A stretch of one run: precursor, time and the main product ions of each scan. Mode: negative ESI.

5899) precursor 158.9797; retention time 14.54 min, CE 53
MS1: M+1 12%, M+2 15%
DOMINANT (over 30%) | 102.9899, 130.9850
INTERMEDIATE (5 to 30%) | 91.9911, 158.9803

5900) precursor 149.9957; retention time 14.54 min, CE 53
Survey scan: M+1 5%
DOMINANT (over 30%) | 51.3590, 55.8804, 70.1118, 76.1842, 86.7221, 91.9884, 91.9942

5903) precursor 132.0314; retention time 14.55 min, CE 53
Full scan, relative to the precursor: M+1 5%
DOMINANT (over 30%) | 71.0140, 88.0412, 91.9895, 132.0321
INTERMEDIATE (5 to 30%) | 54.0274

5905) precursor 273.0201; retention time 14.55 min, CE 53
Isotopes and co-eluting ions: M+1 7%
DOMINANT (over 30%) | 68.9959
INTERMEDIATE (5 to 30%) | 58.0557, 89.0252, 112.9866, 170.8771, 239.9860, 258.2312

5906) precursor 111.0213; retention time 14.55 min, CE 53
DOMINANT (over 30%) | 78.9595, 91.9926, 111.0214
INTERMEDIATE (5 to 30%) | 52.1379, 55.2732, 102.5460

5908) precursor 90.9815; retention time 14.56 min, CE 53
DOMINANT (over 30%) | 68.7647, 69.1606, 78.2234, 84.0838, 87.7639

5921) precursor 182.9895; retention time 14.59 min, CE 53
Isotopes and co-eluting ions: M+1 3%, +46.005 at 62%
DOMINANT (over 30%) | 68.9959
INTERMEDIATE (5 to 30%) | 112.9872

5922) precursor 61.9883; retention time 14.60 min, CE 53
DOMINANT (over 30%) | 61.9884

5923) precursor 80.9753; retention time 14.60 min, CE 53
DOMINANT (over 30%) | 50.4924, 53.7171, 69.0523, 77.6938

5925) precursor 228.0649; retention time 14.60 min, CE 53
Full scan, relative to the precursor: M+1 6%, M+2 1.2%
DOMINANT (over 30%) | 68.9958, 69.9992, 78.9594, 80.9638
INTERMEDIATE (5 to 30%) | 91.9939, 196.8530

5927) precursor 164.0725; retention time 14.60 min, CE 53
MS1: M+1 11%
DOMINANT (over 30%) | 53.8308, 54.6520, 58.6121, 61.1058, 63.0224, 63.8623, 72.7211, 73.7884, 100.2969, 103.8989, 104.6261, 112.3014, 139.5721

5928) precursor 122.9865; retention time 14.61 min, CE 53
DOMINANT (over 30%) | 78.9598, 91.9929, 122.9871
INTERMEDIATE (5 to 30%) | 63.0263, 63.0302, 91.9878

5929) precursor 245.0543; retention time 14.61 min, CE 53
DOMINANT (over 30%) | 61.9883, 91.9899
INTERMEDIATE (5 to 30%) | 72.0232, 112.9307, 134.9416, 148.8485

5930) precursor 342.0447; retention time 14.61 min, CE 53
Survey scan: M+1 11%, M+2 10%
DOMINANT (over 30%) | 78.9595, 91.9910, 102.9901, 120.9565, 266.8878

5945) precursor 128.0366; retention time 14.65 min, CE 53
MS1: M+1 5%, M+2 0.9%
DOMINANT (over 30%) | 128.0368
INTERMEDIATE (5 to 30%) | 55.6078, 75.4359, 78.5280, 86.7209

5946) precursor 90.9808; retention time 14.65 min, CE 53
DOMINANT (over 30%) | 56.4446, 65.2048, 85.1857

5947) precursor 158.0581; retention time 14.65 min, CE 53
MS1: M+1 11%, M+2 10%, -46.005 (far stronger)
DOMINANT (over 30%) | 112.0529, 117.4931
INTERMEDIATE (5 to 30%) | 50.8480, 51.8771, 55.0439, 58.4265, 66.2332, 72.1233, 75.5568, 79.6504

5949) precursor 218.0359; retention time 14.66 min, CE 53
DOMINANT (over 30%) | 78.9596, 91.0104
INTERMEDIATE (5 to 30%) | 57.3153, 58.7784, 86.7104, 148.0007, 151.7812, 153.4198

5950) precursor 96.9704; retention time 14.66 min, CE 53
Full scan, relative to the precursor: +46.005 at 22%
DOMINANT (over 30%) | 78.9594
INTERMEDIATE (5 to 30%) | 79.9578
MINOR (up to 5%) | 54.8924, 62.9498, 91.9898

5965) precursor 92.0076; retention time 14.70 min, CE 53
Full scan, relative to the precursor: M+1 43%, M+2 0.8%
DOMINANT (over 30%) | 50.3577, 50.8261, 50.9377, 52.7689, 54.5326, 56.1294, 62.5088, 69.6615, 81.7729, 89.5301

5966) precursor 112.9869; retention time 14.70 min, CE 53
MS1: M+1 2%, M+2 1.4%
DOMINANT (over 30%) | 68.9958
MINOR (up to 5%) | 112.9869

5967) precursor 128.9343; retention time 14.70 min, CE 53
DOMINANT (over 30%) | 84.9438
INTERMEDIATE (5 to 30%) | 51.3638, 61.1176, 105.5896

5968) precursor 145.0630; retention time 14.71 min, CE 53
DOMINANT (over 30%) | 54.0402, 84.0462, 91.9898, 116.1582, 145.0634

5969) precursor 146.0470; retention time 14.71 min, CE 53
DOMINANT (over 30%) | 62.0241, 71.8757, 102.0572, 118.8833

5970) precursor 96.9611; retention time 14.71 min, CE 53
DOMINANT (over 30%) | 78.9594, 79.9578, 96.9611
INTERMEDIATE (5 to 30%) | 91.9909
MINOR (up to 5%) | 68.0044

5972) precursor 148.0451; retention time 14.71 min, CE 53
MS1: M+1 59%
DOMINANT (over 30%) | 59.2287, 91.9910, 145.8441

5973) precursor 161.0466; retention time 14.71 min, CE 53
DOMINANT (over 30%) | 79.5024, 91.9890, 104.9874, 108.3116
INTERMEDIATE (5 to 30%) | 53.3334, 85.8542, 95.2751

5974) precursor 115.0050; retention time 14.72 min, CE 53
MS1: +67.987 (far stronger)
DOMINANT (over 30%) | 58.9792, 66.9000, 79.0920, 90.0728

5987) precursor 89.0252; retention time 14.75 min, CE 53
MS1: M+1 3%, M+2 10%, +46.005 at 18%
DOMINANT (over 30%) | 89.0251
MINOR (up to 5%) | 50.6164, 54.8397, 71.0141, 71.4264, 77.2808, 81.7623, 82.3129

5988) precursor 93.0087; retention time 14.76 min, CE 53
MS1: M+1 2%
DOMINANT (over 30%) | 91.9897, 93.0104

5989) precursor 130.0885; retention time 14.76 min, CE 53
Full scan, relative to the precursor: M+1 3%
DOMINANT (over 30%) | 61.9883, 88.0412, 91.9917, 130.0888
INTERMEDIATE (5 to 30%) | 89.1009, 106.9755

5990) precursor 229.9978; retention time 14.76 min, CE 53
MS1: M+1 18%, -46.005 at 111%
DOMINANT (over 30%) | 68.9958, 69.9995
INTERMEDIATE (5 to 30%) | 78.9599, 86.9039, 87.1077, 103.0631, 112.9875, 113.9903, 119.9048

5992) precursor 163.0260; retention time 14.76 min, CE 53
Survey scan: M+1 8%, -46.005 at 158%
DOMINANT (over 30%) | 51.3323, 55.4107, 58.0266, 58.2906, 60.6904, 63.5638, 70.5628, 91.9931

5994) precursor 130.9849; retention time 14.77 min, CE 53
DOMINANT (over 30%) | 57.1200, 61.5063, 67.3414, 96.5772, 102.9895

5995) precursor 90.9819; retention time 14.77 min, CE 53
DOMINANT (over 30%) | 58.1670, 68.6531, 78.9437

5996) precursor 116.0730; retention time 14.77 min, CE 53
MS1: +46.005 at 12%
DOMINANT (over 30%) | 51.1046, 67.9424, 84.8895

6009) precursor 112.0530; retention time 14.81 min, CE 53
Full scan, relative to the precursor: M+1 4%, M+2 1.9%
DOMINANT (over 30%) | 112.0531
INTERMEDIATE (5 to 30%) | 91.9916
MINOR (up to 5%) | 66.7269, 67.1492, 80.6688, 94.7419, 103.4067

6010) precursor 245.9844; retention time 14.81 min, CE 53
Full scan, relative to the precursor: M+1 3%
DOMINANT (over 30%) | 61.9883
MINOR (up to 5%) | 68.9959

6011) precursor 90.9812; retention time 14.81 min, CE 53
DOMINANT (over 30%) | 51.6267, 57.9379, 62.2349, 62.4315, 63.8560, 66.0562, 71.1354, 75.8290

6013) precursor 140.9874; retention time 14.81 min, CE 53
DOMINANT (over 30%) | 54.3753, 72.5023, 91.9921, 135.7774

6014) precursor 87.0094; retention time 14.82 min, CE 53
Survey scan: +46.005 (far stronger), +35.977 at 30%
DOMINANT (over 30%) | 50.8058, 56.0947, 68.4449

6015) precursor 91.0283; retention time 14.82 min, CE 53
DOMINANT (over 30%) | 50.8275, 51.7028, 53.5279, 54.3121, 56.9554, 59.5001, 89.5034

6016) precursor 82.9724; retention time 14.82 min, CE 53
DOMINANT (over 30%) | 74.9204, 77.9176, 81.1067

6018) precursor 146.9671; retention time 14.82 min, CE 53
DOMINANT (over 30%) | 61.9883
INTERMEDIATE (5 to 30%) | 54.0499, 56.9126, 91.9916

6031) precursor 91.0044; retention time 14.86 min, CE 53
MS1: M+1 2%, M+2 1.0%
DOMINANT (over 30%) | 54.4618, 66.9935, 68.8627

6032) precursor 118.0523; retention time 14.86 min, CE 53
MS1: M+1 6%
DOMINANT (over 30%) | 72.0095, 74.0250
INTERMEDIATE (5 to 30%) | 62.9761, 118.0529

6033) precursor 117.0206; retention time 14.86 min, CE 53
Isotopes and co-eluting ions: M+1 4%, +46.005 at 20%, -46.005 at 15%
DOMINANT (over 30%) | 73.0298
INTERMEDIATE (5 to 30%) | 91.9882, 99.0103, 117.0209

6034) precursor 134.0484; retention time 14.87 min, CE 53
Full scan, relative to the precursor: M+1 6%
DOMINANT (over 30%) | 107.0377, 134.0489
INTERMEDIATE (5 to 30%) | 85.0279, 92.0049, 92.0264

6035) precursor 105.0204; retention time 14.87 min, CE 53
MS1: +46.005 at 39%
DOMINANT (over 30%) | 59.0138
INTERMEDIATE (5 to 30%) | 51.4341, 52.7115, 56.7885, 70.1831, 92.5995, 105.0209

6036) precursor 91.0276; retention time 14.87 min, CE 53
DOMINANT (over 30%) | 64.7180, 65.9356, 66.1617, 72.2899, 81.9302, 89.2527

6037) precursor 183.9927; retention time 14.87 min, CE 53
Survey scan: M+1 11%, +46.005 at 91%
DOMINANT (over 30%) | 68.9959, 69.9992
INTERMEDIATE (5 to 30%) | 91.9916, 109.0729, 113.9902

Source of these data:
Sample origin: Mus musculus
Mass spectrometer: Thermo Q Exactive Orbitrap
Study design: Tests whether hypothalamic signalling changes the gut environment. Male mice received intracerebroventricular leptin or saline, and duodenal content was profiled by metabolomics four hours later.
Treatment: intracerebroventricular leptin
Dose: 3 µg per mouse
Time: 4 h after injection
Material: duodenum intestinal content
Run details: treatment group: Leptin
Title: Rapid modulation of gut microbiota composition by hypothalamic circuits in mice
